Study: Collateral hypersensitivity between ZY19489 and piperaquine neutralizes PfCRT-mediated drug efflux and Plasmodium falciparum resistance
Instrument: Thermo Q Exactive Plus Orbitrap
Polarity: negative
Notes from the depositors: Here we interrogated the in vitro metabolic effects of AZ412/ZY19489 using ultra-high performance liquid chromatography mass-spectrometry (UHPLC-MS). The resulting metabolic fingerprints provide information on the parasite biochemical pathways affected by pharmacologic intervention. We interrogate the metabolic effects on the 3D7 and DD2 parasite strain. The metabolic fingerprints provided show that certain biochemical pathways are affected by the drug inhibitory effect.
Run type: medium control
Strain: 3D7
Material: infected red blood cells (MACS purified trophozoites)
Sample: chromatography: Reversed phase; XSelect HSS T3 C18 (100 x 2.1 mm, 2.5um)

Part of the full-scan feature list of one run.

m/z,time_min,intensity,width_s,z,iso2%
315.082,3.43,5.2e5,7,1,-
128.036,3.43,2.6e5,10,1,-
102.056,3.43,1.7e5,9,-,-
244.014,3.43,9.9e4,18,-,-
228.049,3.44,1.9e5,19,-,-
293.099,3.44,1.0e5,5,-,-
331.047,3.44,8.3e4,8,-,-
245.971,3.44,7.2e4,7,-,-
301.066,3.45,3.1e5,11,1,-
225.114,3.45,7.6e4,20,-,-
225.113,3.65,6.6e4,4,-,-
239.129,3.66,1.5e5,34,-,-
225.114,3.71,7.0e4,26,-,-
202.988,3.78,8.5e4,28,-,-
200.018,3.92,7.0e4,38,-,-
214.034,3.94,2.3e5,39,-,-
229.998,3.94,9.5e4,37,-,-
88.040,3.97,1.4e5,12,-,-
231.956,3.97,6.1e4,10,-,-
115.004,3.98,1.4e5,10,-,-
436.053,3.99,7.7e4,8,1,-
265.068,3.99,7.6e4,7,-,-
287.050,4.00,7.1e5,10,1,2
442.070,4.00,7.8e4,9,-,-
132.028,4.02,8.6e4,5,-,-
217.008,4.05,7.6e4,13,-,-
324.178,4.07,7.1e4,17,-,-
220.119,4.11,7.6e4,188,-,-
142.020,4.32,6.4e4,139,-,-
280.141,4.67,8.5e4,43,1,-
116.035,4.67,7.7e4,7,-,-
219.078,4.72,3.3e5,7,1,-
425.081,4.81,3.0e5,6,1,7
274.105,4.92,1.0e5,6,-,-
127.001,4.97,8.3e4,75,-,-
186.052,5.17,8.5e4,5,-,-
167.997,5.33,6.5e5,5,1,4
234.006,5.33,7.3e4,6,-,-
173.984,5.33,6.6e4,6,-,-
249.971,5.33,5.8e4,6,-,-
250.145,5.49,1.2e5,227,1,-
279.233,5.51,7.1e4,155,1,-
223.020,5.61,6.4e4,51,-,-
217.003,5.70,6.5e5,134,-,-
227.202,5.70,3.0e5,338,1,-
239.129,5.70,2.1e5,175,-,-
202.988,5.70,1.5e5,129,-,-
281.249,5.70,1.3e5,329,-,-
213.186,5.70,1.3e5,156,-,-
213.150,5.70,1.1e5,349,-,-
225.114,5.70,8.7e4,160,1,-
185.130,5.70,7.5e4,302,-,-
299.007,5.71,5.8e4,124,-,-
256.237,5.98,1.6e5,338,1,-
155.002,6.04,3.8e5,182,-,-
207.078,6.12,5.1e5,9,1,-
190.051,6.13,1.9e5,9,-,-
164.957,6.27,6.1e4,16,-,-
176.936,6.30,3.7e5,4,-,-
254.959,6.35,1.0e5,23,-,-
178.973,6.37,2.7e5,51,-,-
292.915,6.41,6.9e4,16,-,-
216.929,6.44,3.0e5,26,-,-
194.942,6.50,6.5e4,5,-,-
292.916,6.52,6.5e4,7,-,-
194.942,6.61,1.3e5,9,-,-
194.918,6.63,6.0e4,7,-,-
196.895,6.64,5.1e5,47,-,-
147.045,6.64,1.5e5,6,-,-
164.075,6.64,8.6e4,7,-,-
164.075,6.64,6.0e4,7,-,-
284.031,6.65,6.3e4,7,-,-
194.942,6.66,1.5e5,9,-,-
194.974,6.69,6.7e4,12,-,-
292.916,6.70,7.7e4,14,-,-
141.017,6.71,2.9e5,11,-,-
194.927,6.72,7.5e4,4,-,-
159.965,6.73,2.2e5,15,-,-
141.092,6.74,6.7e5,4,-,-
96.981,6.74,7.4e4,4,-,-
171.139,6.75,6.6e5,61,-,-
194.942,6.75,2.1e5,9,-,-
174.947,6.76,4.7e5,34,-,-
98.974,6.76,2.4e5,13,-,-
218.140,6.78,3.9e5,2,-,-
129.092,6.78,3.0e5,6,-,-
174.947,6.80,5.1e5,2,-,-
134.047,6.80,2.8e5,9,-,-
194.965,6.82,8.6e4,8,-,-
194.918,6.82,8.3e4,14,-,-
196.951,6.83,5.5e5,5,-,-
117.929,6.83,7.8e4,65,-,-
194.942,6.84,2.7e5,6,-,-
98.974,6.84,2.7e5,5,-,-
159.965,6.84,2.4e5,5,-,-
139.980,6.84,1.7e5,14,-,-
141.092,6.85,6.8e5,8,-,-
115.077,6.85,6.5e5,6,-,-
116.929,6.85,5.9e5,7,-,-
218.140,6.85,3.6e5,17,-,-
130.944,6.85,1.2e5,55,-,-
226.145,6.86,4.3e5,8,-,-
174.947,6.88,4.8e5,36,-,-
129.092,6.88,3.2e5,6,-,-
194.942,6.88,2.6e5,6,-,-
96.979,6.88,1.5e5,7,-,-
292.916,6.88,1.3e5,16,-,-
182.989,6.89,2.8e5,10,-,-
96.976,6.89,1.4e5,4,-,-
96.964,6.89,1.2e5,5,-,-
96.960,6.89,9.7e4,6,-,-
145.087,6.90,2.1e5,4,-,-
100.934,6.90,1.1e5,49,-,-
96.996,6.91,7.9e4,9,-,-
96.963,6.91,7.8e4,6,-,-
159.965,6.93,2.7e5,5,-,-
96.959,6.93,1.3e5,4,-,-
194.918,6.93,9.1e4,8,-,-
96.944,6.93,8.4e4,11,-,-
330.871,6.93,5.8e4,23,-,-
115.077,6.94,6.1e5,3,-,-
116.929,6.96,5.0e5,6,-,-
159.965,6.96,3.0e5,2,-,-
157.087,6.97,5.0e5,7,-,-
98.974,6.97,3.8e5,8,-,-
134.047,6.97,2.8e5,5,-,-
194.919,6.97,1.3e5,2,-,-
176.932,6.97,8.3e4,4,-,-
196.951,6.98,6.5e5,4,-,-
233.155,6.98,4.1e5,2,-,-
145.087,6.98,2.0e5,4,-,-
135.045,6.99,2.3e5,6,-,-
194.942,7.00,3.2e5,8,-,-
194.974,7.00,1.5e5,2,-,-
194.917,7.00,1.0e5,2,-,-
226.145,7.01,4.2e5,5,-,-
158.127,7.01,3.2e5,10,1,-
292.977,7.01,7.0e4,4,-,-
176.931,7.02,9.5e4,10,-,-
116.929,7.03,4.9e5,12,-,-
98.974,7.03,4.9e5,3,-,-
159.965,7.03,3.8e5,6,-,-
194.966,7.03,1.8e5,4,-,-
292.960,7.03,8.3e4,2,-,-
292.889,7.03,8.3e4,7,-,-
390.913,7.03,5.8e4,33,-,-
194.927,7.04,1.7e5,3,-,-
194.971,7.04,8.0e4,8,-,-
116.072,7.06,4.8e5,126,-,-
134.047,7.06,2.9e5,8,-,-
194.918,7.06,1.8e5,3,-,-
245.984,7.06,8.3e4,36,-,-
292.871,7.06,7.8e4,15,-,-
115.077,7.07,6.0e5,3,-,-
194.942,7.07,4.2e5,9,-,-
292.915,7.07,2.2e5,15,-,-
220.943,7.07,1.3e5,38,-,-
194.954,7.07,1.1e5,27,-,-
624.802,7.07,9.7e4,56,-,-
390.887,7.07,6.5e4,11,-,-
89.024,7.07,2.3e5,66,-,-
134.943,7.07,1.1e5,6,-,-
121.030,7.08,7.0e5,5,-,-
96.963,7.08,2.5e5,2,-,-
194.928,7.08,1.7e5,2,-,-
194.974,7.08,1.1e5,3,-,-
96.980,7.09,2.5e5,2,-,-
96.976,7.09,2.0e5,2,-,-
194.917,7.09,1.0e5,3,-,-
292.886,7.09,6.4e4,5,-,-
292.957,7.09,5.8e4,2,-,-
139.980,7.10,2.4e5,24,-,-
292.915,7.10,2.4e5,10,-,-
96.960,7.10,2.2e5,5,-,-
194.975,7.10,1.6e5,5,-,-
97.974,7.10,1.1e5,27,-,-
397.890,7.10,6.3e4,34,-,-
96.986,7.10,6.2e4,4,-,-
226.145,7.11,4.3e5,5,-,-
176.932,7.11,1.1e5,9,-,-
195.019,7.11,9.5e4,8,-,-
177.940,7.11,6.9e4,16,-,-
98.974,7.12,6.0e5,5,-,-
115.077,7.12,5.9e5,2,-,-
292.932,7.12,2.6e5,31,-,-
194.962,7.12,7.7e4,11,-,-
194.951,7.13,5.3e5,31,-,-
233.155,7.13,4.0e5,10,-,-
129.092,7.13,3.2e5,16,-,-
96.979,7.13,2.7e5,5,-,-
96.963,7.13,2.3e5,6,-,-
178.940,7.14,2.2e5,23,-,-
96.980,7.15,2.7e5,2,-,-
115.077,7.16,6.2e5,6,-,-
98.974,7.16,6.0e5,5,-,-
159.965,7.16,4.4e5,8,-,-
218.140,7.16,3.2e5,6,-,-
158.925,7.16,2.6e5,16,-,-
594.841,7.16,6.3e4,31,-,-
398.887,7.17,2.3e5,40,-,-
182.989,7.18,2.7e5,25,-,-
135.045,7.18,2.5e5,19,-,-
194.558,7.18,8.2e4,12,-,-
194.950,7.19,4.2e5,19,-,-
292.931,7.19,2.0e5,18,-,-
176.939,7.19,1.1e5,17,-,-
194.955,7.19,8.7e4,10,-,-
194.975,7.20,1.8e5,7,-,-
103.040,7.20,1.7e5,35,-,-
195.021,7.20,9.3e4,9,-,-
292.975,7.20,8.2e4,11,-,-
392.905,7.21,3.5e5,29,-,-
114.056,7.21,3.3e5,20,-,-
134.943,7.21,3.2e5,7,-,-
176.940,7.21,1.3e5,29,-,-
490.882,7.21,1.2e5,29,-,-
512.823,7.21,1.1e5,41,-,-
588.859,7.21,8.8e4,26,-,-
757.922,7.21,8.0e4,27,-,-
156.103,7.22,3.7e5,37,-,-
496.864,7.22,3.3e5,45,-,-
122.966,7.22,1.0e5,41,-,-
144.030,7.22,7.2e4,13,-,-
684.832,7.23,5.2e5,26,-,-
194.942,7.23,4.6e5,13,-,-
116.929,7.23,3.6e5,23,-,-
194.953,7.23,2.4e5,24,-,-
195.951,7.23,2.1e5,27,-,-
178.940,7.23,2.1e5,4,-,-
292.935,7.23,1.1e5,27,-,-
292.887,7.23,7.3e4,3,-,-
176.941,7.23,6.1e4,21,-,-
782.809,7.24,1.1e5,22,-,-
194.971,7.24,7.0e4,16,-,-
292.871,7.25,6.6e4,7,-,-
158.925,7.26,2.3e5,9,-,-
176.932,7.26,1.0e5,10,-,-
159.965,7.27,3.5e5,6,-,-
156.991,7.27,2.2e5,28,-,-
194.931,7.27,9.9e4,7,-,-
194.874,7.27,7.4e4,8,-,-
134.047,7.28,2.9e5,3,-,-
158.127,7.28,2.7e5,2,1,-
194.928,7.28,2.2e5,3,-,-
194.967,7.28,1.5e5,3,-,-
292.961,7.28,6.9e4,3,-,-
141.092,7.29,6.0e5,27,-,-
194.926,7.29,1.7e5,2,-,-
194.965,7.29,1.3e5,8,-,-
495.867,7.29,9.8e4,37,-,-
195.020,7.29,8.4e4,6,-,-
176.932,7.30,9.3e4,10,-,-
96.960,7.31,2.2e5,8,-,-
96.971,7.32,4.3e5,9,-,-
96.972,7.32,1.1e5,8,-,-
96.996,7.33,1.1e5,6,-,-
96.944,7.33,1.0e5,5,-,-
194.920,7.33,1.0e5,5,-,-
176.933,7.33,6.1e4,5,-,-
115.077,7.34,5.6e5,29,-,-
233.155,7.34,3.5e5,45,-,-
159.965,7.34,2.7e5,4,-,-
96.960,7.34,2.1e5,3,-,-
96.977,7.34,1.9e5,3,-,-
96.981,7.34,1.1e5,5,-,-
194.976,7.34,8.9e4,9,-,-
96.981,7.34,7.4e4,9,-,-
134.895,7.35,2.8e5,3,-,-
194.942,7.35,2.2e5,8,-,-
96.979,7.35,1.7e5,4,-,-
610.801,7.35,8.7e4,26,-,-
96.977,7.36,1.4e5,4,-,-
197.895,7.36,6.5e4,60,-,-
196.895,7.38,4.9e5,15,-,-
510.860,7.38,3.2e5,60,-,-
158.127,7.38,2.6e5,24,-,-
706.814,7.38,1.0e5,42,-,-
129.092,7.39,2.4e5,20,-,-
96.980,7.39,1.6e5,9,-,-
254.959,7.39,6.5e4,9,-,-
608.837,7.42,1.6e5,57,-,-
182.989,7.43,3.2e5,21,-,-
141.017,7.44,5.8e5,16,-,-
526.825,7.44,6.7e4,13,-,-
412.883,7.45,6.5e5,20,-,-
167.837,7.47,6.5e4,8,-,-
208.075,7.48,1.8e5,6,1,40
217.003,7.48,1.8e5,11,-,-
232.119,7.48,1.2e5,7,-,-
428.848,7.48,1.0e5,11,-,-
97.965,7.48,8.0e4,10,-,-
366.848,7.48,7.3e4,9,-,-
153.869,7.49,1.2e5,10,-,-
155.866,7.50,7.8e4,10,-,-
192.959,7.50,5.8e4,9,-,-
198.918,7.51,7.7e4,10,-,-
116.973,7.51,6.1e4,13,-,-
252.905,7.52,2.4e5,8,-,-
190.905,7.52,1.2e5,8,-,-
254.903,7.52,7.5e4,8,-,-
434.865,7.52,7.0e4,7,-,-
156.925,7.53,2.6e5,10,-,-
206.870,7.53,1.6e5,7,-,-
268.870,7.53,1.2e5,8,-,-
420.227,7.53,9.2e4,6,1,52
162.839,7.53,8.7e4,8,-,-
336.888,7.53,8.5e4,7,-,-
192.902,7.53,7.6e4,7,-,-
274.887,7.53,6.3e4,6,-,-
264.174,7.54,1.6e5,5,1,39
144.035,7.54,1.6e5,6,-,-
146.032,7.54,1.1e5,32,-,-
208.867,7.54,1.0e5,8,-,-
253.101,7.54,9.8e4,6,-,-
255.098,7.54,8.9e4,6,-,-
216.093,7.54,8.5e4,16,-,-
160.842,7.54,8.5e4,8,-,-
201.802,7.55,3.0e5,5,-,-
204.092,7.55,2.7e5,34,-,-
171.041,7.55,1.1e5,9,-,-
144.870,7.55,7.7e4,6,-,-
146.867,7.55,7.7e4,7,-,-
364.165,7.55,6.8e4,6,-,-
418.230,7.55,6.7e4,7,-,-
136.892,7.56,5.3e5,10,-,-
135.895,7.56,1.7e5,11,-,-
193.816,7.56,1.4e5,5,-,-
248.143,7.56,6.3e4,38,-,-
137.892,7.56,6.1e4,10,-,-
218.965,7.57,1.6e5,42,-,-
250.158,7.57,6.7e4,10,-,-
265.169,7.58,1.5e5,5,-,-
214.182,7.58,1.2e5,27,-,-
270.140,7.58,1.1e5,5,1,66
218.108,7.58,9.5e4,4,-,-
228.804,7.60,1.5e5,7,-,-
234.803,7.61,2.4e5,7,-,-
236.800,7.61,2.2e5,7,-,-
230.801,7.61,1.6e5,7,-,-
231.803,7.61,1.5e5,8,-,-
233.800,7.61,1.4e5,7,-,-
238.802,7.61,1.0e5,7,-,-
235.800,7.61,9.5e4,7,-,-
233.803,7.61,9.5e4,6,-,-
174.957,7.61,8.1e4,14,-,-
232.799,7.61,7.9e4,7,-,-
134.047,7.62,3.5e5,44,-,-
232.802,7.62,1.7e5,7,-,-
234.799,7.62,1.5e5,7,-,-
180.860,7.62,9.4e4,10,-,-
236.804,7.62,8.7e4,8,-,-
238.797,7.62,7.5e4,7,-,-
177.860,7.63,5.9e4,10,-,-
157.087,7.64,5.2e5,56,-,-
178.859,7.64,6.5e4,8,-,-
173.057,7.69,1.1e5,8,-,-
267.012,7.87,1.4e5,7,-,-
149.047,7.87,6.2e4,15,-,-
94.925,7.92,1.6e5,33,-,-
274.153,7.92,7.6e4,26,1,21
92.928,7.93,2.2e5,33,-,-
264.137,7.93,1.7e5,24,-,-
195.080,7.94,5.8e4,19,-,-
129.056,7.95,2.5e5,13,-,-
194.096,7.95,1.0e5,21,-,-
260.155,7.96,3.4e5,20,1,-
209.059,7.96,1.1e5,25,-,-
226.145,7.98,7.0e5,29,-,-
164.072,7.98,3.6e5,13,-,-
144.870,7.98,1.7e5,12,-,-
130.051,7.98,1.6e5,38,-,-
146.867,7.98,1.6e5,14,-,-
262.122,7.98,1.4e5,15,1,-
272.156,7.98,1.2e5,23,-,-
144.067,7.99,5.0e5,11,1,-
173.082,7.99,3.7e5,12,-,-
159.066,7.99,2.8e5,14,-,-
158.082,7.99,2.6e5,11,1,-
112.986,7.99,1.7e5,13,-,-
149.047,7.99,7.6e4,2,-,-
145.051,8.00,4.0e5,9,-,-
187.098,8.00,3.9e5,15,-,-
131.035,8.00,3.5e5,15,-,-
137.024,8.00,8.7e4,18,-,-
89.024,8.00,5.5e5,29,-,-
129.032,8.00,3.4e5,2,-,-
142.051,8.00,3.1e5,24,1,-
201.113,8.00,7.8e4,50,-,-
221.951,8.00,7.0e4,6,-,-
200.969,8.01,9.9e4,5,-,-
119.035,8.02,1.2e5,85,-,-
400.947,8.03,1.4e5,5,-,-
257.928,8.03,7.4e4,6,-,-
112.041,8.03,6.3e4,35,-,-
116.035,8.04,5.6e5,5,1,-
105.019,8.04,1.1e5,17,-,-
127.829,8.05,3.7e5,5,-,-
111.020,8.05,2.9e5,19,-,-
128.243,8.05,1.9e5,5,-,-
98.025,8.05,1.3e5,20,-,-
